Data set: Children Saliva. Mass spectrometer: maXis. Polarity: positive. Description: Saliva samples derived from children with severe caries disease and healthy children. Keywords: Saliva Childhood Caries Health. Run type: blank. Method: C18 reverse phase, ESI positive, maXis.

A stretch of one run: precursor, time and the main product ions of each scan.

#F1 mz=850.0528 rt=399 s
Strong, over 50%	807.9986
Medium, 10 to 50%	184.0686 225.9416 227.9384 239.0874 543.9646 573.0983 583.9692 675.9724 809.0070

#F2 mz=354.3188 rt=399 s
Strong, over 50%	331.3016 354.3174
Medium, 10 to 50%	106.0688 121.0690 238.1031 312.1602 313.2892 332.3076 341.1230 352.3573

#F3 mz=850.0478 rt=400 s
Strong, over 50%	807.9936
Medium, 10 to 50%	227.1051 238.9615 300.9443 508.3801 518.7648 543.9529 563.9532 809.0009 850.0551

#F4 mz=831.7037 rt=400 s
Strong, over 50%	184.0739
Medium, 10 to 50%	185.0748 828.7047 829.6657 831.6924
Weak, up to 10%	178.9992 186.0793 323.9559 389.8245 806.7531

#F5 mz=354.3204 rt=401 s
Strong, over 50%	313.2900 331.2974
Medium, 10 to 50%	175.1359 208.0951 210.0426 296.8278 311.2795 313.1373 320.0658 332.2982

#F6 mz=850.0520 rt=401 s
Strong, over 50%	184.0757 808.0115
Medium, 10 to 50%	236.9670 313.1965 325.0650 677.6954 737.7241 807.1978 833.9273 850.0516

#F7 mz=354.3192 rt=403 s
Strong, over 50%	331.3040 354.3193
Medium, 10 to 50%	114.0375 147.0825 192.8443 247.2323 277.2189 314.3140 314.9059 349.3168

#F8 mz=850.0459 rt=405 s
Strong, over 50%	807.9933
Medium, 10 to 50%	184.0710 299.9211 301.0429 319.2309 373.0663 464.9082 670.5870 808.9858 846.5925

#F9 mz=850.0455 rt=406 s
Strong, over 50%	807.9962
Medium, 10 to 50%	184.0806 273.9940 315.9458 319.9306 407.1518 509.9452 666.6083 677.0572 809.0045

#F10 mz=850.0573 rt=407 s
Strong, over 50%	807.9994 850.0546
Medium, 10 to 50%	184.0701 198.1134 301.0810 319.9298 369.2766 525.7729 741.7861 804.5992

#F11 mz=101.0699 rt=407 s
Strong, over 50%	101.0709
Medium, 10 to 50%	100.0975

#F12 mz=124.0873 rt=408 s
Strong, over 50%	124.0868
Medium, 10 to 50%	123.0923 124.0376

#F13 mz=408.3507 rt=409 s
Strong, over 50%	184.0713
Medium, 10 to 50%	192.1896 228.1175 264.2660 329.2553 368.3831 406.1809
Weak, up to 10%	198.2207

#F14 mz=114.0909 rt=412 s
Strong, over 50%	114.0910
Weak, up to 10%	96.0803

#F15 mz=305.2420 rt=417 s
Strong, over 50%	176.9835 210.8193 244.8986 263.1986 264.1320 265.1455

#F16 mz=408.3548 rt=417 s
Strong, over 50%	184.0736 264.2640
Medium, 10 to 50%	109.1067 169.9939 185.1142 230.9134 264.3105 265.2657 323.2269 346.2188

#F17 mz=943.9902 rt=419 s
Strong, over 50%	943.9850
Medium, 10 to 50%	214.1504 377.9457 406.9554 414.8449 439.0337 558.7639 677.5334 878.0422 885.6844

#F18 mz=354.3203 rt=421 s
Strong, over 50%	331.3004
Medium, 10 to 50%	99.0488 101.0372 117.0747 131.0868 145.1013 168.1144 242.8686 313.2874 333.8629

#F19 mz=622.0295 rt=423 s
Strong, over 50%	622.0316
Medium, 10 to 50%	477.0255
Weak, up to 10%	225.7603 237.1246 248.9809 331.9458 352.9475 393.9667 455.9949 481.4567

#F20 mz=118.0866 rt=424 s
Strong, over 50%	118.0872
Medium, 10 to 50%	97.0167
Weak, up to 10%	100.9547

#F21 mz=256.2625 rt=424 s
Strong, over 50%	256.2644
Medium, 10 to 50%	77.0590 85.1024 102.0890 115.9648 191.0644 195.1894 234.9960 245.9300
Weak, up to 10%	231.8719

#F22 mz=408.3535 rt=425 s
Strong, over 50%	184.0741
Medium, 10 to 50%	86.0957 177.1557 184.0424 187.0800 264.2733 265.2726 266.2722 339.2508 386.2418

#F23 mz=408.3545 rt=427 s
Strong, over 50%	184.0750 264.2672
Medium, 10 to 50%	107.0843 265.2764 280.2452 381.9115
Weak, up to 10%	347.0059 348.2107 366.2264 372.2045

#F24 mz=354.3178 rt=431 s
Strong, over 50%	331.3024 354.3182
Medium, 10 to 50%	77.0046 113.0746 114.0697 122.0680 131.0851 271.2468 313.2917 332.3079

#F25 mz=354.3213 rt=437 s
Strong, over 50%	331.3001
Medium, 10 to 50%	101.0438 313.2957 332.3130 333.3138 352.3523
Weak, up to 10%	103.0417 255.2160 307.3012 310.8531

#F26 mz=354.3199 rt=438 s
Strong, over 50%	331.3029 354.3212
Medium, 10 to 50%	113.0775 131.0884 232.0500 254.1434 295.2827 313.2880 315.2860 332.3120

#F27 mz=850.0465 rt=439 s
Strong, over 50%	808.0124
Medium, 10 to 50%	146.9857 184.0721 185.0737 186.0784 236.0964 260.9343 331.1545 563.9542 846.7062

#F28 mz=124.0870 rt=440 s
Strong, over 50%	124.0854
Medium, 10 to 50%	123.0890
Weak, up to 10%	124.3811

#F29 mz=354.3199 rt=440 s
Strong, over 50%	354.3163
Medium, 10 to 50%	313.2956 331.2998 332.3017
Weak, up to 10%	101.0409 111.0676 129.0773 141.1096 333.8242 337.3167

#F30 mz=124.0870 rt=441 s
Strong, over 50%	124.0871
Medium, 10 to 50%	97.0773

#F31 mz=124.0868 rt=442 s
Strong, over 50%	124.0868
Medium, 10 to 50%	115.9674

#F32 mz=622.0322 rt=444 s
Strong, over 50%	622.0311
Medium, 10 to 50%	540.0001
Weak, up to 10%	265.9521 270.9146 270.9478 291.9441 350.9510 524.5014 558.0109 618.3846

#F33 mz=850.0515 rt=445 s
Strong, over 50%	807.9941
Medium, 10 to 50%	184.0710 225.9389 236.9623 240.9498 299.9363 391.9281 675.9926 696.0182 809.0082

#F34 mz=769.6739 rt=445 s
Strong, over 50%	769.6719
Medium, 10 to 50%	164.9884 165.9855 178.9985 179.9938 198.0065 245.0573 267.0831 450.2986
Weak, up to 10%	197.9768

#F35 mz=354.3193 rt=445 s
Strong, over 50%	331.3087 354.3211
Medium, 10 to 50%	111.0611 113.0771 131.0855 174.1398 209.1772 268.2603 313.2948 332.3004

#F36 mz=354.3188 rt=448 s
Strong, over 50%	331.3014 354.3188
Medium, 10 to 50%	99.0647 101.0407 123.0407 264.8882 313.2906 319.1572 332.2946 332.8783

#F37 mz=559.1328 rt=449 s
Strong, over 50%	559.1345
Medium, 10 to 50%	285.0148 373.1231 374.1047
Weak, up to 10%	221.9899 224.0546 283.0452 299.0834 315.8934 519.7549

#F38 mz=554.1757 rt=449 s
Strong, over 50%	223.0631 355.0675 371.1031
Medium, 10 to 50%	95.0123 207.0337 226.0480 281.0477 299.0590 372.0973 424.4800

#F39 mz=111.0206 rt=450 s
Strong, over 50%	111.0209
Medium, 10 to 50%	83.9974

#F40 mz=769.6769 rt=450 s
Strong, over 50%	769.6730
Medium, 10 to 50%	177.9828 178.9999 180.9903 181.0086 194.9999 196.9826 198.9885 267.0932 424.7214

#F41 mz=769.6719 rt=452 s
Strong, over 50%	769.6804
Medium, 10 to 50%	162.9044 164.9850 180.9800 194.9948 197.0118 265.1489 422.6805 459.2597 511.3472

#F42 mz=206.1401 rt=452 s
Strong, over 50%	206.1396
Medium, 10 to 50%	121.0752 139.9864

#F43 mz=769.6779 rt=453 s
Strong, over 50%	769.6676
Medium, 10 to 50%	179.0038 179.9987 180.9823 194.9939 213.0020 217.9105 229.1222 271.0578 374.2431

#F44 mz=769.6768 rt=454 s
Strong, over 50%	769.6736
Medium, 10 to 50%	178.9995 195.9955 214.9805
Weak, up to 10%	194.9924 210.9879 229.0031 247.0089 344.1402 518.3995

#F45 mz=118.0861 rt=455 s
Strong, over 50%	118.0854
Medium, 10 to 50%	97.9534

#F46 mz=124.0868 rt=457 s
Strong, over 50%	124.0868
Medium, 10 to 50%	115.9654

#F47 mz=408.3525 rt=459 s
Strong, over 50%	184.0743 264.2674
Medium, 10 to 50%	87.0976 95.0783 166.0635 185.0802 265.2716 321.2512
Weak, up to 10%	267.2720 389.3365

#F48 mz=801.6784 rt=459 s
Strong, over 50%	184.0721
Weak, up to 10%	358.7207 379.9336 445.3603 561.8285 635.4316 666.5440 734.2597 769.6818 799.6624

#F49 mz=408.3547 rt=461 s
Strong, over 50%	184.0719
Medium, 10 to 50%	235.8716 264.2670 265.2940 268.2873 368.3899 406.3288
Weak, up to 10%	265.2658 293.3072 328.8304

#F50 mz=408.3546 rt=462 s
Strong, over 50%	184.0737 264.2666
Medium, 10 to 50%	86.0929 111.1154 185.0753 195.1275 196.1318 208.2177 265.2711 278.2841

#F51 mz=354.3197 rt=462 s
Strong, over 50%	331.2993 354.3193
Medium, 10 to 50%	95.0168 115.0571 230.1456 295.2885 313.2896 332.3032 333.2993
Weak, up to 10%	101.0397

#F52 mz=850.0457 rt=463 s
Strong, over 50%	808.0158
Medium, 10 to 50%	185.0764 205.1409 214.0354 241.1413 431.9540 601.5023 745.6018 812.7162 850.0411

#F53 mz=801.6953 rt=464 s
Strong, over 50%	184.0739
Medium, 10 to 50%	801.6857
Weak, up to 10%	140.0869 245.1116 264.2680 334.8568 456.6848 484.6918 737.8091 769.6708

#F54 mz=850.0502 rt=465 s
Strong, over 50%	184.0713
Medium, 10 to 50%	154.9963 431.9423 498.1344 808.0029 808.0798 845.7394 846.6890 848.4749 850.0479

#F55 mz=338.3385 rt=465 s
Strong, over 50%	125.1309 240.2239 338.3350
Medium, 10 to 50%	82.9442 100.0733 184.8915 205.1936 206.1634 210.8821 273.8849

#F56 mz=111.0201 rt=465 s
Strong, over 50%	88.0064 100.0153 111.0190
Medium, 10 to 50%	97.9515
Weak, up to 10%	89.0004

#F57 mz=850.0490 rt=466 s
Strong, over 50%	808.0026
Medium, 10 to 50%	184.0718 254.9520 390.3992 546.7765 603.4192 687.4406 845.6860 846.6371 847.7244

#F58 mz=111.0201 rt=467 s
Strong, over 50%	79.0001
Medium, 10 to 50%	99.8913 100.1252

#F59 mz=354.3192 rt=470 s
Strong, over 50%	331.3006 354.3183
Medium, 10 to 50%	99.0730 313.2947 332.3029
Weak, up to 10%	117.0694 129.0986 255.1463 295.2974 314.2931

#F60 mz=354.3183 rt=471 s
Strong, over 50%	331.3018 354.3148
Medium, 10 to 50%	295.2809 313.2914 314.2961
Weak, up to 10%	113.0779 117.0740 197.1689 332.3079 349.3167

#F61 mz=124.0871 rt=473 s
Strong, over 50%	124.0862
Weak, up to 10%	115.9626

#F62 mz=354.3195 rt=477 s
Strong, over 50%	331.3004 354.3197
Medium, 10 to 50%	101.0465 111.0631 147.0828 313.2962 333.3072
Weak, up to 10%	99.0639 125.1329 314.3051

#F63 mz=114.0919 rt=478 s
Strong, over 50%	114.0916
Medium, 10 to 50%	113.0850
Weak, up to 10%	114.1425

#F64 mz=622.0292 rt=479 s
Strong, over 50%	622.0339
Medium, 10 to 50%	351.9626
Weak, up to 10%	184.0725 186.0160 188.0110 289.9405 347.3663 386.9737 454.0525 490.2761

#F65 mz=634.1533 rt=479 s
Strong, over 50%	634.1487
Medium, 10 to 50%	195.0008 372.1019
Weak, up to 10%	209.9097 225.0444 283.0338 333.3121 374.1001 567.9557 631.5915

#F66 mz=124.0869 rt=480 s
Strong, over 50%	124.0868
Weak, up to 10%	115.9615

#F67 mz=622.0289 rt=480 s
Strong, over 50%	622.0327
Medium, 10 to 50%	475.9928 540.0130
Weak, up to 10%	254.9340 311.9475 336.9495 381.2875 433.9836 456.0002 477.9596

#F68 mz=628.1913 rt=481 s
Strong, over 50%	355.0641 371.0994 372.1004
Medium, 10 to 50%	208.0323 223.0628 225.0450 266.9991 281.0547 285.0040 593.1503

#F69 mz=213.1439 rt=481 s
Strong, over 50%	213.1424
Medium, 10 to 50%	125.9852 129.0496 153.9336 211.1423

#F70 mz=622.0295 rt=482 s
Strong, over 50%	622.0288
Weak, up to 10%	228.1210 247.9323 267.9407 274.9275 282.9783 292.0015 478.0037 540.0022 558.0159

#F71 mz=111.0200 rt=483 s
Strong, over 50%	100.0123
Medium, 10 to 50%	101.0276 102.0258

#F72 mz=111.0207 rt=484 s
Strong, over 50%	100.0138
Medium, 10 to 50%	104.0051

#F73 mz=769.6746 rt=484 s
Strong, over 50%	769.6739
Medium, 10 to 50%	164.9829 179.0025 194.9962 228.9985
Weak, up to 10%	180.9960 182.9970 195.9935 210.9885 214.9858

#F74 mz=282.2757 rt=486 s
Strong, over 50%	282.2789
Medium, 10 to 50%	95.0854 165.1563 166.0177
Weak, up to 10%	265.0244

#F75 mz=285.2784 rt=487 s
Strong, over 50%	285.2752
Medium, 10 to 50%	155.1349 197.8844 199.0656 215.8878 229.2168 238.8789 261.9066 262.8996 266.2130

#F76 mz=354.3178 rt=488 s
Strong, over 50%	331.3049 354.3177
Medium, 10 to 50%	99.0686 111.0591 131.0897 295.2809 313.2889 314.2957 332.3048
Weak, up to 10%	333.2952

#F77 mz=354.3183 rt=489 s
Strong, over 50%	331.3012 354.3167
Medium, 10 to 50%	99.0617 113.0754 295.2832 313.2900
Weak, up to 10%	85.1059 97.0411 332.3022 352.3675

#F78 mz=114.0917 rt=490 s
Strong, over 50%	114.0916
Medium, 10 to 50%	93.9552 110.5157

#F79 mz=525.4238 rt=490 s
Strong, over 50%	525.4209
Medium, 10 to 50%	85.1011 162.9074 317.2071 374.8099 385.4187 429.4400 507.4124 522.5833 523.5854

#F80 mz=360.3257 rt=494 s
Strong, over 50%	360.3297
Medium, 10 to 50%	190.9657 218.8724 239.0895 279.2297 285.2515 301.2063

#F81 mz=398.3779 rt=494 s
Strong, over 50%	338.3405 339.3469
Medium, 10 to 50%	212.2010
Weak, up to 10%	115.9641 140.0837 296.1158 321.3196 379.2885 382.4122 396.8061

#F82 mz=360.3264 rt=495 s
Strong, over 50%	184.8898 190.8981 207.0991 219.0361 312.9370 341.2571
Medium, 10 to 50%	325.2153

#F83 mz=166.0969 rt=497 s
Strong, over 50%	124.0831 166.0949
Medium, 10 to 50%	139.0981 150.0766

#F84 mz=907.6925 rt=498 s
Strong, over 50%	433.2964 475.4039 601.4878 602.4858 745.5797
Medium, 10 to 50%	178.9935 434.3015 578.3901 746.5842 747.5877

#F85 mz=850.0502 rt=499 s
Strong, over 50%	808.0116
Medium, 10 to 50%	184.0741 186.0770 299.0564 319.9200 355.0707 563.9753 583.9584 808.9989 850.0414

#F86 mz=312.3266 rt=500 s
Strong, over 50%	312.3303
Medium, 10 to 50%	99.1151 114.1313 198.0798 310.3198
Weak, up to 10%	81.0797 197.1219

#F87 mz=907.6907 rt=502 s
Strong, over 50%	601.4863
Medium, 10 to 50%	194.9923 307.2056 433.2957 434.2958 475.3989 477.3905 602.4880 603.4762 745.5765

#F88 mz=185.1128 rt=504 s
Strong, over 50%	185.1129
Medium, 10 to 50%	99.0614 99.9704 117.9796 127.9734 140.0659 163.9680
Weak, up to 10%	143.9559

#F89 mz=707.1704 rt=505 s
Strong, over 50%	707.1632
Medium, 10 to 50%	223.0632 429.0890
Weak, up to 10%	282.2858 299.0588 302.0685 358.0695 371.0977 431.2578 446.1219

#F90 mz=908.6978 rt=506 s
Strong, over 50%	433.3008 601.4830
Medium, 10 to 50%	180.0016 194.9938 214.9815 224.9900 434.2925 602.4873 603.4906 746.5809

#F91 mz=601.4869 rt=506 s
Strong, over 50%	601.4824
Medium, 10 to 50%	125.0400 164.1210 165.9984 178.9999 182.9795 197.0090 224.0628 249.1239 557.9829

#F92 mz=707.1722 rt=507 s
Strong, over 50%	707.1768
Medium, 10 to 50%	310.3087 373.0998 376.1068
Weak, up to 10%	283.0636 286.0192 296.2911 300.0549 372.1096 437.7816

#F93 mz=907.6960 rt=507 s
Strong, over 50%	179.0014 433.2950 601.4830 602.4830
Medium, 10 to 50%	308.2141 434.2972 475.4054 603.4819 746.5831 889.6583

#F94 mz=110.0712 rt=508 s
Strong, over 50%	110.0719
Medium, 10 to 50%	90.5069

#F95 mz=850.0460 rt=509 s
Strong, over 50%	807.9819 850.0565
Medium, 10 to 50%	184.0696 224.9511 241.0112 281.0573 297.9286 523.9585 809.0146 847.7289

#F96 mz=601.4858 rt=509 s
Strong, over 50%	601.4842
Medium, 10 to 50%	141.1412 195.0081 210.9834 213.0083 435.2816 571.9319
Weak, up to 10%	249.0890 264.0540 320.1133

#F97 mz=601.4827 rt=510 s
Strong, over 50%	178.9995 229.0004 601.4902
Medium, 10 to 50%	164.9841 195.0000 197.9966 213.0056 232.1751 265.0742 339.0930

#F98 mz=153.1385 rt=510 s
Strong, over 50%	153.1380
Medium, 10 to 50%	113.1096

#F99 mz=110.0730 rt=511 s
Strong, over 50%	99.5131 110.0726
Medium, 10 to 50%	90.5075 99.7559 108.5154

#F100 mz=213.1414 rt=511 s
Strong, over 50%	213.1451
Medium, 10 to 50%	141.0897 145.0431 150.0878 152.0718 157.0772
Weak, up to 10%	129.1158
